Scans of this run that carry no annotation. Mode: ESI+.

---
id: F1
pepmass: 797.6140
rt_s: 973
data:
  146.9805: 20
  184.0735: 100
  185.0760: 12
  195.0028: 12
  341.3064: 6
  605.5484: 30
  606.5521: 21
  728.5185: 6
  754.5434: 8
  758.5724: 7
  780.5526: 9
  781.5447: 11
  782.5637: 5
  793.6004: 6
  794.5925: 11
  795.5215: 5
  795.6088: 8
  797.6091: 10

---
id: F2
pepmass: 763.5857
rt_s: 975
data:
  184.0724: 100
  185.0752: 14
  186.0756: 4
  759.5671: 31
  760.5725: 21
  761.5765: 9

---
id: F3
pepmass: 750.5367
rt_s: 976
data:
  124.9982: 6
  146.9790: 15
  184.0715: 100
  185.0714: 12
  361.2687: 7
  364.2572: 7
  387.2857: 10
  388.2819: 4
  549.4826: 5
  571.4619: 6
  606.5417: 4
  609.5159: 4
  611.5315: 12
  748.5763: 36
  750.5380: 15

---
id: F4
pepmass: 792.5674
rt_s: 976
data:
  124.9962: 5
  146.9791: 17
  184.0711: 100
  185.0745: 9
  265.2542: 8
  267.2691: 8
  339.2841: 5
  605.5449: 47
  606.5459: 25
  607.5538: 5
  651.5284: 6
  653.5257: 4
  780.5457: 10
  781.5431: 10
  788.5749: 7
  789.5591: 9
  790.5501: 8
  792.5701: 28

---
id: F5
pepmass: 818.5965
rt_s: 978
data:
  124.9991: 6
  146.9802: 8
  184.0725: 100
  185.0796: 8
  186.0768: 4
  198.9746: 5
  571.4644: 5
  597.4767: 5
  754.5314: 4
  758.5661: 13
  759.5687: 7
  760.5639: 4
  780.5452: 7
  814.6722: 5
  815.6924: 8
  816.6965: 5
  818.5999: 12

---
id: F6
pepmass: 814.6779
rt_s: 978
data:
  184.0719: 100
  185.0748: 6
  341.3015: 5
  627.5300: 18
  628.5356: 9
  758.5621: 4
  780.5466: 8
  812.5406: 6
  812.6100: 26
  814.6851: 7

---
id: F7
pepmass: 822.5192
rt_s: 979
data:
  124.9955: 7
  146.9806: 37
  184.0716: 100
  185.0776: 8
  198.9755: 10
  549.4938: 9
  550.4781: 8
  551.4956: 7
  571.4630: 18
  572.4718: 7
  695.4623: 6
  754.5369: 23
  755.5428: 13
  780.5328: 7
  819.6115: 19
  820.5319: 6
  820.6213: 14
  822.5154: 31

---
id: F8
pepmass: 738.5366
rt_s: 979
data:
  119.0861: 5
  125.0007: 5
  125.0223: 5
  126.0011: 5
  184.0718: 100
  185.0756: 22
  186.0781: 8
  279.2642: 5
  361.2722: 12
  362.2701: 6
  378.2749: 11
  484.2853: 5
  597.5253: 9
  601.5081: 6
  734.5579: 41
  735.5602: 24
  736.5599: 8
  738.5382: 10

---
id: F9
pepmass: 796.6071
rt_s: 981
data:
  109.1052: 8
  125.0023: 6
  146.9818: 13
  184.0737: 100
  185.0763: 6
  195.0045: 7
  340.2906: 6
  341.3073: 5
  597.4835: 9
  605.5513: 43
  606.5515: 23
  607.5572: 9
  728.5244: 6
  758.5715: 11
  780.5532: 16
  781.5539: 11
  793.5902: 6
  794.6052: 12

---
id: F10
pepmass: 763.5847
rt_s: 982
data:
  125.0004: 4
  184.0752: 100
  185.0775: 16
  759.5779: 27
  760.5818: 17
  761.5856: 7

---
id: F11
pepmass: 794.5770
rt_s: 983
data:
  109.1022: 5
  146.9818: 16
  184.0720: 100
  185.0742: 6
  339.2878: 9
  341.3008: 8
  575.5042: 8
  597.4786: 8
  605.5468: 43
  606.5491: 37
  607.5558: 7
  728.5261: 5
  758.5720: 7
  780.5401: 13
  781.5510: 13
  782.5486: 8
  791.5435: 9
  792.5851: 21

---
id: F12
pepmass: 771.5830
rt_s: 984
data:
  146.9801: 7
  184.0721: 100
  185.0745: 6
  597.4802: 6
  758.5651: 17
  759.5682: 6
  767.5714: 9
  768.5707: 5

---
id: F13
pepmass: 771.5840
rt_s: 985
data:
  146.9808: 10
  184.0726: 100
  185.0760: 12
  627.5287: 4
  721.4774: 6
  754.5319: 4
  758.5654: 27
  759.5668: 11
  760.5678: 4
  767.5753: 17
  768.5710: 9
  769.5766: 7

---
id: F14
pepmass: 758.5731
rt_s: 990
data:
  125.0009: 10
  184.0752: 100
  185.0768: 19
  758.5723: 74

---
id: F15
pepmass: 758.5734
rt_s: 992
data:
  125.0003: 9
  184.0752: 100
  185.0766: 17
  758.5728: 76

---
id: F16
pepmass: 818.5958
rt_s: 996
data:
  146.9795: 8
  184.0715: 100
  185.0751: 18
  186.0763: 8
  575.4894: 6
  597.4908: 5
  629.5310: 5
  758.5616: 14
  759.5601: 10
  780.5450: 8
  781.5491: 9
  806.5693: 8
  808.5612: 5
  814.6555: 5
  815.6884: 7
  816.5564: 7
  816.6900: 6
  818.5905: 17

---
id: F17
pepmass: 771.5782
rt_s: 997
data:
  124.9996: 5
  146.9804: 8
  184.0724: 100
  185.0753: 12
  754.5297: 5
  758.5612: 13
  759.5652: 4
  767.5721: 19
  768.5746: 17
  769.5722: 5

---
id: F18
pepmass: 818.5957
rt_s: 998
data:
  146.9822: 8
  164.0058: 6
  184.0728: 100
  185.0754: 8
  597.4851: 8
  675.5298: 5
  754.5245: 5
  758.5686: 12
  780.5535: 12
  781.5471: 5
  806.5554: 5
  814.6251: 9
  815.5806: 5
  815.6887: 9
  816.5774: 10
  816.6278: 8
  816.7035: 9
  818.6025: 22

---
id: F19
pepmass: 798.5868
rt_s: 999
data:
  146.9820: 9
  184.0738: 100
  185.0758: 15
  195.0032: 6
  605.5533: 5
  606.5510: 5
  623.5033: 5
  780.5526: 6
  784.5940: 5
  785.5889: 6
  788.5607: 5
  794.6066: 5
  796.5887: 23

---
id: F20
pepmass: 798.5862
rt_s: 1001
data:
  146.9819: 7
  184.0726: 100
  185.0765: 11
  194.9995: 9
  606.5521: 7
  729.4879: 4
  747.4967: 5
  754.5314: 4
  780.5480: 5
  784.5854: 8
  785.5848: 5
  788.5480: 5
  789.5594: 5
  794.5907: 5
  796.5917: 24
  798.5852: 4

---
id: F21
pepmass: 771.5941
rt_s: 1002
data:
  124.9996: 6
  146.9810: 7
  184.0733: 100
  185.0754: 8
  758.5703: 6
  767.5771: 20
  768.5755: 13

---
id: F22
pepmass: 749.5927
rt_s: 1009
data:
  184.0733: 100
  185.0776: 9
  186.0781: 5
  363.2974: 5
  605.5545: 8
  606.5464: 9
  611.5441: 4
  745.5937: 9
  746.5836: 9
  747.5739: 9
  749.5919: 11

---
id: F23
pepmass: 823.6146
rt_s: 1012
data:
  124.9999: 5
  146.9807: 23
  184.0730: 100
  185.0747: 13
  549.4894: 5
  571.4670: 9
  754.5286: 8
  755.5319: 6
  756.5280: 5
  767.5765: 5
  806.5543: 6
  807.5579: 6
  818.5847: 5
  819.5916: 12
  820.5154: 10
  820.6120: 15
  821.5202: 8

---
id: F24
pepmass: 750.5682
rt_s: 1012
data:
  125.0017: 6
  146.9809: 15
  184.0727: 100
  185.0773: 6
  186.0768: 5
  387.2818: 4
  605.5499: 10
  606.5490: 5
  747.5723: 7
  748.5811: 39

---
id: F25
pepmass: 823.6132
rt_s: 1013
data:
  124.9988: 7
  146.9796: 10
  184.0719: 100
  185.9878: 8
  550.4933: 6
  571.4777: 10
  754.5264: 11
  755.5280: 8
  780.5572: 7
  781.5306: 5
  806.5616: 11
  807.5658: 6
  819.5652: 5
  819.6091: 10
  820.5186: 11
  820.6059: 8
  821.5255: 9
  823.6170: 19

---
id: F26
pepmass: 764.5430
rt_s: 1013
data:
  184.0732: 100
  185.0766: 9
  341.3023: 4
  577.5150: 5
  627.5324: 20
  760.5780: 10
  761.5772: 5

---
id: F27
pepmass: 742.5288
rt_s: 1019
data:
  124.9989: 6
  146.9820: 19
  184.0717: 100
  185.0764: 5
  537.4799: 8
  601.5141: 6
  605.5493: 4
  683.4491: 7
  733.5369: 5
  739.5599: 7
  740.5485: 7
  742.5256: 20

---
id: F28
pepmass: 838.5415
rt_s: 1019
data:
  124.9985: 6
  146.9792: 23
  147.1162: 5
  184.0702: 100
  185.0719: 9
  207.9939: 6
  623.4874: 11
  652.5925: 6
  653.5530: 7
  654.5378: 6
  747.4874: 6
  784.5646: 5
  806.5535: 12
  834.4938: 8
  834.5914: 24
  835.5967: 28
  836.5192: 6
  836.5917: 11

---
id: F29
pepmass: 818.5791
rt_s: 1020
data:
  146.9801: 19
  184.0712: 100
  185.0755: 15
  571.4703: 4
  635.5146: 7
  675.5399: 5
  758.5552: 5
  759.5314: 6
  806.5540: 10
  807.5570: 5
  814.5672: 5
  814.6859: 7
  815.5752: 8
  815.6883: 14
  816.5587: 12
  816.6990: 5
  818.5752: 21
  818.5887: 24

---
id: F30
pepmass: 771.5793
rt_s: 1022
data:
  124.9996: 4
  146.9800: 11
  184.0729: 100
  185.0750: 9
  186.0757: 4
  341.3032: 6
  627.5328: 15
  628.5358: 16
  767.5780: 6
  768.5760: 20
  769.5673: 12
  771.5885: 5

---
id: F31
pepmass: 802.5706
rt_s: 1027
data:
  146.9813: 57
  164.9900: 8
  184.0730: 100
  465.2309: 9
  491.2365: 11
  601.5267: 20
  623.5004: 33
  624.5058: 10
  667.5247: 14
  747.4951: 11
  780.5362: 12
  781.5650: 13
  790.5491: 20
  796.5184: 10
  799.5513: 9
  800.6205: 13
  800.6619: 15
  802.5671: 19

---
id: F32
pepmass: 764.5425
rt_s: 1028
data:
  125.0002: 5
  184.0733: 100
  760.5789: 7

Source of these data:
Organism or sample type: Homo sapiens
MS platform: maXis
Study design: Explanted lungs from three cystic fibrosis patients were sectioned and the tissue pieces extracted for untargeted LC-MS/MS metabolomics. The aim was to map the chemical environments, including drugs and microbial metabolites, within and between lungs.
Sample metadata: clinical group: cystic fibrosis; material: lung tissue; extract: ethyl acetate:methanol:water 2:2:1
Project: Cystic Fibrosis Human lung tissue
